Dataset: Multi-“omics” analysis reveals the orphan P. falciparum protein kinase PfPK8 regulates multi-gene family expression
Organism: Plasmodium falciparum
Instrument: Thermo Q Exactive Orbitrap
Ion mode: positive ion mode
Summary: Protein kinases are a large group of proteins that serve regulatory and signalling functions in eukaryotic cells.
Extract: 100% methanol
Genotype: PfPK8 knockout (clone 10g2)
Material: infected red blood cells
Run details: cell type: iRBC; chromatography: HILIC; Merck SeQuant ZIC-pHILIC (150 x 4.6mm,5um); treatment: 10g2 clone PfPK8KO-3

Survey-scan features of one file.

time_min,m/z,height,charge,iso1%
4.93,376.342,1.7e7,-,-
4.93,348.311,1.6e7,-,-
4.93,331.284,1.2e7,1,24
4.93,359.315,9.3e6,1,24
4.93,775.604,8.6e6,-,-
4.93,791.629,3.2e6,1,10
4.93,256.263,2.0e6,-,-
4.95,259.165,4.7e6,-,-
4.99,636.556,4.3e6,-,-
5.01,788.615,8.6e7,-,-
5.01,87.624,4.8e6,-,-
5.01,87.400,3.1e6,-,-
5.01,634.540,3.0e6,1,48
5.01,414.234,2.1e6,1,26
5.01,338.341,2.1e6,-,-
5.03,341.305,2.6e6,1,30
5.09,145.097,1.6e6,-,-
5.10,763.600,1.3e7,1,27
5.12,637.559,2.0e6,-,-
5.13,789.619,4.1e7,1,31
5.15,776.611,3.5e6,-,-
5.16,641.590,2.5e6,-,-
5.18,760.438,2.9e6,-,-
5.21,610.540,3.3e6,-,-
5.23,612.556,1.0e7,1,43
5.23,638.571,6.8e6,1,49
5.23,640.586,6.1e6,-,-
5.24,660.556,1.7e6,-,-
5.28,87.624,4.6e6,-,-
5.29,282.279,5.0e6,-,-
5.45,212.095,5.7e6,-,-
5.45,377.345,4.1e6,1,19
5.45,313.273,3.8e6,-,-
5.45,349.314,3.3e6,-,-
5.45,87.400,2.8e6,-,-
5.46,118.086,2.4e6,-,-
5.46,128.070,2.1e6,-,-
5.46,100.076,1.7e6,-,-
5.49,343.197,1.9e6,-,-
5.49,284.295,1.8e6,-,-
5.63,87.735,2.0e6,-,-
6.02,87.621,1.6e6,-,-
6.08,87.400,1.8e6,-,-
6.18,87.735,1.7e6,-,-
6.18,87.400,1.6e6,-,-
6.38,417.198,3.6e6,-,-
6.64,872.770,1.7e6,1,68
6.65,87.735,1.6e6,-,-
6.74,87.623,3.0e6,-,-
6.74,848.769,1.5e6,-,-
6.92,898.785,1.6e6,1,61
6.93,874.785,2.1e6,-,-
7.06,87.623,1.8e6,-,-
7.23,788.547,1.9e6,-,-
7.24,719.541,6.6e6,-,-
7.24,882.606,3.3e6,1,46
7.24,876.800,2.2e6,-,-
7.39,718.537,1.5e7,-,-
7.39,790.558,5.7e6,1,49
7.53,816.703,1.1e7,-,-
7.58,815.698,2.2e7,-,-
7.58,817.707,3.2e6,1,23
7.58,841.715,1.5e6,1,69
7.66,801.684,2.0e6,-,-
7.67,813.684,2.9e7,1,55
7.67,811.668,4.3e6,1,47
7.67,90.409,1.7e6,-,-
7.69,787.668,8.5e6,1,44
7.69,401.264,3.0e6,1,25
7.69,215.175,3.0e6,1,15
7.69,759.637,1.5e6,1,34
7.70,785.653,2.6e6,1,39
7.70,733.620,1.8e6,-,-
7.70,729.590,1.7e6,1,46
7.72,703.574,4.2e7,1,44
7.72,731.606,4.8e6,1,46
7.73,243.170,5.9e6,1,14
7.73,675.543,4.2e6,1,36
7.73,701.559,3.4e6,1,45
7.73,689.559,3.1e6,1,48
7.73,122.096,1.8e6,-,-
7.75,441.343,4.8e6,-,-
7.75,216.159,3.0e6,-,-
7.75,329.244,2.4e6,1,15
7.75,230.248,1.7e6,-,-
7.75,300.290,1.7e6,-,-
7.77,387.249,7.9e7,1,21
7.77,442.324,2.1e6,1,33
7.78,453.343,3.7e8,1,26
7.78,679.511,3.1e8,1,42
7.78,470.370,6.8e7,1,28
7.78,696.538,3.8e7,1,44
7.78,298.347,7.8e6,1,23
7.78,469.339,4.6e6,-,-
7.78,601.335,4.4e6,1,36
7.78,598.415,3.4e6,1,32
7.78,905.679,3.4e6,1,51
7.78,613.417,2.7e6,1,35
7.78,583.324,2.6e6,1,34
7.78,597.434,2.3e6,-,-
